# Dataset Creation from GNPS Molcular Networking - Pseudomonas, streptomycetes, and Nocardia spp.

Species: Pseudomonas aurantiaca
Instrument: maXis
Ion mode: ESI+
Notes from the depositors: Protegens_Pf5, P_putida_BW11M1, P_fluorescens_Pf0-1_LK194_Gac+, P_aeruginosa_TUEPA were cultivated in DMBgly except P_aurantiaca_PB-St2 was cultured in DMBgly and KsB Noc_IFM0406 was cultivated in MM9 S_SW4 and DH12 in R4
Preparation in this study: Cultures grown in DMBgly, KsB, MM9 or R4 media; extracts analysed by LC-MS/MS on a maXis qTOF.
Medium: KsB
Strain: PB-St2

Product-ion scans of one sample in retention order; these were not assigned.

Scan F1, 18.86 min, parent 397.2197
Dominant, > 20 %: 183.063, 267.123, 397.221
Intermediate, 5–20 %: 70.064, 219.174, 237.147, 271.079, 323.185
Minor, ≤ 5 %: 149.060, 163.112, 184.066, 223.090, 235.087, 236.094, 239.084, 241.063, 268.128, 309.106, 335.120, 337.098, 338.100, 377.245

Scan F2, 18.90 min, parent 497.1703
Dominant, > 20 %: 207.056, 225.066
Intermediate, 5–20 %: 179.061, 208.059, 223.051, 241.061
Minor, ≤ 5 %: 129.070, 131.050, 167.087, 213.092, 217.087, 226.070, 249.067, 252.172

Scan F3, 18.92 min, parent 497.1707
Dominant, > 20 %: 207.056, 225.067
Intermediate, 5–20 %: 129.070, 179.061, 208.059, 223.051, 241.061
Minor, ≤ 5 %: 131.050, 213.092, 217.087, 226.070

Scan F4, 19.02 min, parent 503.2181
Dominant, > 20 %: 207.056, 225.066
Intermediate, 5–20 %: 208.059, 223.051, 226.070, 235.087
Minor, ≤ 5 %: 179.060, 241.061, 441.182

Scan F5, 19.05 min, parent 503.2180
Dominant, > 20 %: 207.056, 225.067
Intermediate, 5–20 %: 208.059, 223.051, 226.070
Minor, ≤ 5 %: 179.061, 211.109, 224.055, 235.088, 241.062, 441.182

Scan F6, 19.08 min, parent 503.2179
Dominant, > 20 %: 207.056, 225.067
Intermediate, 5–20 %: 208.059, 223.051, 226.070, 241.061
Minor, ≤ 5 %: 179.061, 211.109, 224.055, 235.087, 441.182

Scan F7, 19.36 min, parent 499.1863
Dominant, > 20 %: 207.056, 225.067
Intermediate, 5–20 %: 179.061, 208.059, 223.051, 249.067, 447.172, 465.182
Minor, ≤ 5 %: 155.086, 171.081, 199.076, 226.070, 241.061, 261.066, 291.077, 419.177, 437.187, 448.174, 463.167

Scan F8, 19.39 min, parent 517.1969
Dominant, > 20 %: 223.051, 241.061
Intermediate, 5–20 %: 183.081, 219.102, 224.054, 242.065
Minor, ≤ 5 %: 91.055, 145.102, 155.086, 173.096, 201.091, 207.056, 225.066, 447.243

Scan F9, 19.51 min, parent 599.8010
Dominant, > 20 %: 339.215, 511.261, 511.763, 567.804, 568.305, 568.805, 599.804
Intermediate, 5–20 %: 86.097, 190.054, 211.144, 226.180, 254.175, 339.178, 340.218, 355.265, 376.698, 457.197, 543.261, 543.764, 558.801, 559.296, 569.307

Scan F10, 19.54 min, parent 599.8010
Dominant, > 20 %: 511.263, 567.804, 568.305, 568.807, 599.803
Intermediate, 5–20 %: 86.097, 226.181, 339.215, 376.699, 502.256, 511.763, 512.264, 543.262, 543.763, 558.798, 569.309
Minor, ≤ 5 %: 432.707, 441.218, 502.758, 524.785, 559.301, 590.799

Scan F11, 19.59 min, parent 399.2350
Dominant, > 20 %: 211.095, 399.236
Intermediate, 5–20 %: 211.132, 212.098
Minor, ≤ 5 %: 207.056, 212.133, 223.088, 225.065, 235.120, 333.103

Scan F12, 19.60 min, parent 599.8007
Dominant, > 20 %: 511.262, 567.804, 568.306, 568.807, 599.803
Intermediate, 5–20 %: 86.096, 226.180, 281.115, 339.214, 376.698, 511.764, 512.267, 524.788, 543.260, 543.765, 558.798, 590.797
Minor, ≤ 5 %: 254.175, 318.174, 432.706, 441.218, 502.257
